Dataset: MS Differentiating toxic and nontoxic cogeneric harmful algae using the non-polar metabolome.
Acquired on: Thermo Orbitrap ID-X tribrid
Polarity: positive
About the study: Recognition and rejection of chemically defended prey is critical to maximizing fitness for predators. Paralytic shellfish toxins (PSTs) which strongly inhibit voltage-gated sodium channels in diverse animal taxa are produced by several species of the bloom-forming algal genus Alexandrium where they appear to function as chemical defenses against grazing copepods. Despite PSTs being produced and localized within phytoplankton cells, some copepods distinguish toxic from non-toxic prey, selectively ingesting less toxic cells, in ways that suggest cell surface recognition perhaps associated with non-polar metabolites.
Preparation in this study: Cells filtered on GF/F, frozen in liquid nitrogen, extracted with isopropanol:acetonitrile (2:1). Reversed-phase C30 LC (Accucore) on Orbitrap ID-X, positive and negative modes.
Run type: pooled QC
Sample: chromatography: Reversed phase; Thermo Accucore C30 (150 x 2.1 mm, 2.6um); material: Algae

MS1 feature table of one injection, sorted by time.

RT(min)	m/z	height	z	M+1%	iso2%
2.51	652.500	1.9e6	1	41	-
2.51	656.452	8.8e5	1	58	-
2.51	862.604	8.6e5	-	-	-
2.51	705.434	6.9e5	1	37	-
2.51	844.594	6.3e5	1	52	-
2.51	760.536	6.1e5	1	60	-
2.52	788.567	4.3e6	1	53	14
2.52	405.213	3.9e6	-	-	-
2.52	510.436	3.6e6	1	34	-
2.52	786.552	2.7e6	1	61	-
2.52	431.384	2.6e6	1	30	-
2.52	409.329	2.1e6	1	25	-
2.52	847.613	1.5e6	-	-	-
2.52	756.541	1.0e6	1	68	-
2.52	473.431	8.9e5	1	35	-
2.52	606.440	8.0e5	-	-	-
2.52	404.373	6.7e5	-	-	-
2.52	496.472	6.5e5	1	33	-
2.52	940.651	6.4e5	1	56	-
2.52	244.191	5.8e5	-	-	-
2.53	964.651	1.4e6	1	60	18
2.53	868.570	1.2e6	-	-	-
2.53	780.541	6.8e5	1	58	-
2.53	317.248	6.4e5	-	-	-
2.53	854.614	6.3e5	1	51	-
2.54	728.510	2.5e6	1	41	11
2.54	848.588	9.9e5	-	-	-
2.54	950.635	6.1e5	1	55	-
2.55	764.510	4.7e6	1	55	17
2.55	466.410	3.7e6	1	28	-
2.55	500.373	2.7e6	1	31	-
2.55	917.591	1.3e6	1	57	26
2.55	934.617	1.3e6	1	59	-
2.56	962.648	2.2e6	1	61	-
2.56	608.473	1.2e6	-	-	-
2.56	471.366	6.3e5	-	-	-
2.57	714.446	1.3e6	1	31	-
2.57	312.326	1.3e6	1	17	-
2.57	730.525	8.2e5	1	51	-
2.57	658.468	7.5e5	1	48	-
2.57	422.384	2.0e6	1	26	-
2.57	405.357	9.0e5	-	-	-
2.57	772.573	7.3e5	1	42	-
2.57	834.609	6.3e5	-	-	-
2.58	395.388	1.8e6	1	34	-
2.58	926.635	1.8e6	1	54	24
2.58	830.578	1.5e6	1	42	-
2.58	848.588	1.4e6	-	-	-
2.58	702.494	1.1e6	1	62	-
2.58	427.339	7.6e5	-	-	-
2.58	728.567	6.7e5	1	51	-
2.58	802.477	5.9e5	1	52	-
2.59	949.561	4.7e6	-	-	-
2.59	974.584	1.5e6	1	68	-
2.59	838.604	1.5e6	1	51	27
2.59	412.415	6.6e5	1	33	-
2.59	972.549	5.8e5	-	-	-
2.60	776.462	2.5e6	1	41	9
2.60	1875.071	2.4e6	1	114	82
2.60	766.526	1.5e6	1	47	-
2.60	546.437	1.2e6	1	40	-
2.60	852.599	1.1e6	1	47	-
2.60	564.447	8.2e5	1	40	-
2.60	706.525	6.2e5	1	65	-
2.60	656.531	5.8e5	-	-	-
2.61	806.557	1.6e6	1	59	-
2.61	678.494	1.6e6	1	52	13
2.61	378.358	1.5e6	1	26	-
2.61	361.331	1.2e6	1	23	-
2.61	293.248	5.7e5	-	-	-
2.61	828.547	5.6e5	1	57	-
2.62	776.438	1.2e6	1	33	40
2.62	767.509	9.9e5	1	56	93
2.63	436.342	1.4e6	1	27	-
2.63	385.390	1.3e6	-	-	-
2.63	342.350	1.3e6	-	-	-
2.63	478.389	1.1e6	1	27	-
2.63	478.410	1.0e6	-	-	-
2.63	681.495	7.4e5	2	58	-
2.63	612.505	7.4e5	-	-	-
2.63	826.532	6.6e5	1	33	-
2.63	414.442	6.2e5	-	-	-
2.63	510.488	6.1e5	-	-	-
2.63	450.379	5.5e5	-	-	-
2.64	992.682	4.5e6	1	69	19
2.64	363.335	4.0e6	1	29	-
2.64	826.604	2.5e6	1	42	13
2.64	806.534	2.5e6	1	42	28
2.64	936.569	2.4e6	1	59	-
2.64	704.510	2.1e6	1	44	-
2.64	744.541	1.6e6	1	59	-
2.64	753.612	1.3e6	1	49	-
2.64	683.450	1.2e6	1	46	-
2.64	465.430	1.0e6	1	32	-
2.64	789.636	1.0e6	1	49	-
2.64	848.513	1.0e6	-	-	-
2.64	455.334	9.6e5	-	-	-
2.64	1878.089	9.6e5	-	-	-
2.64	583.364	7.6e5	-	-	-
2.64	657.497	7.6e5	1	41	52
2.64	284.295	7.4e5	-	-	-
2.64	482.457	7.1e5	-	-	-
2.64	754.526	6.4e5	-	-	-
2.64	659.482	5.6e5	-	-	-
2.65	733.465	4.3e6	1	49	-
2.65	703.680	2.7e6	1	51	-
2.65	818.578	1.1e6	1	52	-
2.65	854.636	1.0e6	1	56	-
2.65	343.263	8.7e5	-	-	-
2.65	822.529	8.5e5	1	47	-
2.65	922.560	7.2e5	-	-	-
2.65	880.594	6.9e5	1	89	41
2.66	805.566	2.5e6	1	24	-
2.66	848.616	1.7e6	1	19	-
2.66	991.706	1.1e6	1	27	-
2.66	990.703	1.1e6	-	-	-
2.66	869.574	8.1e5	-	-	-
2.66	974.564	7.8e5	1	55	-
2.66	769.489	6.6e5	-	-	-
2.66	799.592	5.8e5	-	-	-
2.67	607.436	1.5e6	1	54	-
2.67	755.521	9.8e5	1	55	-
2.67	1879.603	9.5e5	1	113	-
2.67	173.448	9.3e5	-	-	-
2.67	1884.057	6.5e5	-	-	-
2.68	756.541	1.7e6	1	38	16
2.68	726.552	1.3e6	1	38	-
2.68	684.484	1.1e6	1	43	-
2.68	1709.012	1.1e6	1	121	48
2.68	333.242	1.0e6	-	-	-
2.68	660.484	1.0e6	1	55	-
2.68	1018.646	8.3e5	1	64	-
2.68	173.449	7.5e5	-	-	-
2.68	644.489	7.2e5	1	48	-
2.68	735.472	6.8e5	-	-	-
2.68	1803.572	6.8e5	-	-	-
2.68	698.542	6.3e5	-	-	-
2.68	668.489	6.1e5	1	51	-
2.68	693.472	5.7e5	-	-	-
2.68	368.425	4.7e6	1	27	-
2.68	976.599	3.0e6	1	63	22
2.68	766.583	2.1e6	1	49	30
2.68	593.442	1.4e6	1	32	-
2.68	798.588	1.2e6	-	-	-
2.68	868.570	1.1e6	-	-	-
2.68	875.584	9.4e5	1	62	-
2.68	1032.662	8.2e5	1	74	-
2.68	976.651	7.7e5	1	50	-
2.68	880.540	5.6e5	1	76	53
2.69	708.484	2.0e6	1	61	8
2.69	654.494	8.8e5	1	34	-
2.69	1885.061	7.9e5	1	65	-
2.69	808.573	6.0e5	1	45	-
2.70	828.599	3.8e6	1	52	-
2.70	748.536	1.3e6	1	49	-
2.70	713.439	8.3e5	-	-	-
2.70	869.648	7.5e5	-	-	-
2.70	812.604	7.3e5	1	71	-
2.70	820.573	7.3e5	1	52	-
2.70	561.415	7.2e5	-	-	-
2.70	665.439	5.6e5	1	45	-
2.71	583.415	4.3e6	1	51	9
2.71	656.510	3.5e6	1	52	-
2.71	698.557	2.6e6	1	36	-
2.71	730.583	2.4e6	1	46	-
2.71	712.573	2.0e6	1	39	-
2.71	538.145	9.4e5	1	33	-
2.71	770.557	9.4e5	1	54	-
2.71	724.557	8.8e5	1	54	-
2.71	654.515	7.4e5	-	-	-
2.71	800.568	7.0e5	1	48	-
2.71	279.159	6.7e5	-	-	-
2.71	611.452	6.5e5	-	-	-
2.71	649.444	6.1e5	-	-	-
2.71	480.426	5.9e5	-	-	-
2.72	436.342	4.1e6	1	20	-
2.72	413.266	3.5e6	1	26	-
2.72	416.373	2.8e6	1	30	-
2.72	633.434	2.8e6	1	39	13
2.72	393.298	2.3e6	1	27	-
2.72	478.389	1.5e6	1	35	-
2.72	866.635	1.2e6	1	71	-
2.72	540.499	9.5e5	-	-	-
2.72	388.342	8.7e5	1	39	-
2.72	625.425	7.6e5	1	37	-
2.72	458.420	7.0e5	-	-	-
2.73	730.526	4.5e6	1	49	11
2.73	492.405	7.3e5	-	-	-
2.73	661.465	5.6e5	-	-	-
2.73	810.573	5.5e5	1	66	-
2.74	742.637	4.4e6	1	57	11
2.74	765.603	4.1e6	1	47	-
2.74	760.647	3.6e6	1	57	-
2.74	739.606	1.7e6	-	-	-
2.74	746.596	1.7e6	-	-	-
2.74	708.416	1.6e6	1	36	-
2.74	715.455	1.5e6	1	50	-
2.74	741.640	1.2e6	-	-	-
2.74	666.369	1.2e6	1	41	-
2.74	764.606	1.1e6	-	-	-
2.74	359.316	1.1e6	1	15	-
2.74	955.539	1.1e6	-	-	-
2.74	864.656	1.0e6	1	43	-
2.74	759.651	8.8e5	-	-	-
2.74	769.574	7.6e5	-	-	-
2.74	770.668	6.3e5	-	-	-
2.74	714.552	6.2e5	1	55	-
2.74	259.190	5.8e5	-	-	-
2.74	610.489	5.6e5	-	-	-
2.75	638.337	4.6e6	1	39	-
2.75	710.499	4.1e6	1	49	14
2.75	647.449	2.2e6	1	39	-
2.75	621.311	1.6e6	1	43	-
2.75	643.293	1.6e6	-	-	-
2.75	722.431	1.3e6	1	39	-
2.75	396.347	1.2e6	1	27	-
2.75	402.339	8.3e5	-	-	-
2.75	647.429	6.2e5	-	-	-
2.75	764.568	5.8e5	-	-	-
2.75	341.305	5.7e5	-	-	-
2.75	545.454	5.7e5	-	-	-
2.76	772.500	3.7e6	1	47	-
2.76	1150.794	1.9e6	1	48	29
2.76	732.541	1.7e6	1	40	-
2.76	904.524	8.3e5	1	55	-
2.76	1717.046	8.3e5	1	71	57
2.76	680.531	7.1e5	1	51	-
2.76	694.466	5.6e5	-	-	-
2.77	850.560	7.4e5	-	-	-
2.77	758.552	6.5e5	1	49	-
2.78	854.578	1.8e6	1	56	-
2.78	696.484	8.9e5	1	49	-
2.78	760.500	8.9e5	1	48	-
2.78	587.410	6.2e5	-	-	-
2.79	331.227	4.1e6	1	16	-
2.79	767.474	2.2e6	1	42	-
2.79	642.494	2.2e6	1	47	-
2.79	1741.050	1.9e6	1	118	72
2.79	804.562	1.2e6	-	-	-
2.79	868.593	1.2e6	1	70	-
2.79	173.449	1.1e6	-	-	-
2.79	1555.921	4.6e6	1	99	55
2.79	754.477	3.8e6	1	35	12
2.79	692.489	1.6e6	1	43	-
2.79	810.496	1.2e6	1	58	-
2.79	811.511	1.1e6	-	-	-
2.80	756.541	3.0e6	1	57	-
2.80	794.556	2.1e6	1	50	15
2.80	694.504	1.5e6	1	57	-
2.80	956.682	1.2e6	1	57	-
2.80	662.499	7.6e5	1	48	-
2.81	728.567	2.1e6	1	42	-
2.81	806.557	2.0e6	1	63	-
2.81	979.539	1.1e6	1	62	-
2.81	886.583	8.6e5	1	71	-
2.81	670.525	8.5e5	1	48	-
2.81	610.468	6.8e5	-	-	-
2.81	680.510	6.6e5	-	-	-
2.82	416.373	2.0e6	1	28	-
2.82	367.336	1.4e6	-	-	-
2.82	786.551	1.1e6	1	68	-
2.82	848.620	8.6e5	-	-	-
2.82	955.542	6.6e5	1	93	-
2.82	636.505	6.6e5	1	41	-
2.82	498.452	6.0e5	-	-	-
2.82	738.531	5.7e5	1	69	-
2.83	706.525	6.9e5	1	54	-
2.83	764.546	5.8e5	-	-	-
2.83	622.504	5.6e5	-	-	-
2.84	774.516	4.2e6	1	46	12
2.84	734.557	7.7e5	-	-	-
2.84	779.471	6.2e5	-	-	-
2.84	946.640	6.1e5	-	-	-
2.84	934.640	5.7e5	-	-	-
2.84	860.667	5.7e5	-	-	-
2.85	700.536	3.2e6	1	53	-
2.85	736.515	2.5e6	1	64	-
2.85	874.640	1.5e6	1	48	-
2.86	784.573	1.9e6	1	47	-
2.86	868.651	1.6e6	1	71	20
2.86	904.724	1.1e6	1	59	-
2.86	988.664	6.8e5	-	-	-
2.86	770.557	6.7e5	-	-	-
2.87	333.242	4.2e6	1	15	-
2.87	750.552	2.4e6	1	29	-
2.87	574.468	1.0e6	-	-	-
2.87	1568.053	9.4e5	1	60	36
2.87	940.651	8.5e5	-	-	-
2.87	173.449	8.4e5	-	-	-
2.87	848.625	6.9e5	-	-	-
2.87	1046.677	6.5e5	1	88	-
2.87	623.536	5.9e5	-	-	-
2.87	751.477	5.7e5	-	-	-
2.88	688.536	3.0e6	1	41	-
2.88	1004.631	2.5e6	1	66	18
2.88	866.672	1.9e6	1	56	24
2.88	856.594	1.5e6	1	46	-
2.88	340.357	1.4e6	-	-	-
2.88	870.609	1.1e6	1	53	-
2.88	635.467	7.5e5	-	-	-
2.88	848.588	6.5e5	-	-	-
2.89	744.541	3.0e6	1	46	13
2.89	769.489	1.6e6	1	51	-
2.89	742.477	8.3e5	1	38	-
2.89	1939.177	8.2e5	-	-	-
2.89	1060.693	8.1e5	-	-	-
2.90	712.515	3.2e6	1	46	13
2.90	988.599	1.9e6	1	63	-
2.90	850.560	1.7e6	1	60	15
2.90	173.448	1.1e6	-	-	-
2.90	812.512	5.8e5	1	44	-
2.90	807.445	5.6e5	-	-	-
2.90	437.483	3.6e6	1	22	-
2.90	983.574	1.3e6	1	73	-
2.90	1750.036	8.9e5	1	89	-
2.90	905.574	8.6e5	1	58	-
2.90	902.614	8.4e5	1	51	-
2.90	530.442	8.1e5	1	33	-
2.90	840.641	8.1e5	1	71	-
2.91	804.264	1.9e6	1	50	48
2.91	880.651	1.3e6	1	65	-
2.91	612.483	1.3e6	1	50	-
2.91	696.520	1.3e6	1	50	-
2.91	975.667	1.1e6	-	-	-
2.91	1000.599	1.0e6	1	54	44
2.91	354.409	8.7e5	1	31	-
2.91	740.546	8.2e5	1	53	-
2.91	830.578	7.4e5	1	70	-
2.91	636.484	7.3e5	1	25	-
2.92	640.515	7.1e5	-	-	-
2.92	718.504	6.1e5	1	49	-
2.93	780.493	3.2e6	1	39	13
2.93	772.573	1.5e6	1	52	-
2.94	875.636	1.3e6	1	51	-
2.94	958.698	1.2e6	1	65	-
2.94	436.342	1.0e6	1	27	-
2.94	722.535	6.7e5	1	52	-
2.94	728.588	5.6e5	-	-	-
2.95	684.541	7.6e5	-	-	-
2.96	796.615	2.5e6	1	43	13
2.96	871.620	1.8e6	1	69	24
2.96	759.661	1.0e6	-	-	-
2.96	710.578	7.6e5	1	48	-
2.96	442.473	6.9e5	-	-	-
2.96	413.421	6.8e5	-	-	-
2.96	506.442	5.9e5	-	-	-
2.96	759.743	5.6e5	-	-	-
2.97	846.609	2.7e6	1	56	-
2.97	767.486	1.2e6	1	57	-
2.97	391.366	1.1e6	1	33	-
2.97	414.442	1.0e6	1	31	-
2.98	793.486	2.2e6	1	57	18
2.99	790.562	1.8e6	1	51	18
2.99	720.541	1.7e6	1	46	33
2.99	1006.698	8.2e5	1	80	25
2.99	855.594	6.3e5	-	-	-
2.99	1228.705	6.3e5	1	77	-
2.99	816.562	6.0e5	1	57	-
2.99	561.451	5.6e5	1	33	-
3.00	612.164	1.8e6	1	44	31
3.00	706.719	1.3e6	1	39	-
3.00	958.560	1.3e6	-	-	-
3.01	1607.028	4.1e6	1	114	66
3.01	752.567	3.3e6	1	40	-
3.01	1611.983	1.9e6	1	98	67
3.01	1163.881	1.1e6	1	58	-
3.01	815.586	1.1e6	-	-	-
3.01	732.541	1.0e6	1	48	-
3.01	838.527	9.7e5	1	52	-
3.01	577.446	6.2e5	1	38	-
3.01	896.625	5.9e5	-	-	-
3.01	670.525	5.6e5	1	53	-
3.02	801.553	4.1e6	1	60	13
3.02	771.588	2.3e6	1	63	-
3.02	633.451	2.1e6	1	35	-
3.02	839.542	8.8e5	-	-	-
3.02	882.610	7.0e5	1	58	79
3.02	897.628	6.0e5	-	-	-
3.02	752.589	3.4e6	1	53	8
3.02	746.536	2.3e6	1	75	16
3.02	974.648	1.3e6	1	65	-
3.02	508.556	8.0e5	-	-	-
3.02	331.227	7.1e5	-	-	-
3.02	770.614	6.8e5	1	52	-
3.02	1007.570	6.1e5	1	61	-
3.03	736.573	2.8e6	1	42	14
3.03	662.499	2.7e6	1	30	-
3.03	828.599	1.7e6	1	49	18
3.03	824.531	1.6e6	1	39	-
3.03	690.531	1.1e6	1	39	15
3.03	621.473	9.6e5	1	43	-
3.03	774.567	8.3e5	1	66	-
3.03	714.531	6.0e5	1	57	-
3.04	744.520	1.7e6	1	45	-
3.04	589.446	7.1e5	1	38	-
3.05	666.552	1.4e6	1	38	29
3.05	830.509	1.0e6	1	61	-
3.05	1525.095	8.0e5	-	-	-
3.06	740.604	4.0e6	1	51	13
3.06	978.615	3.1e6	1	60	26
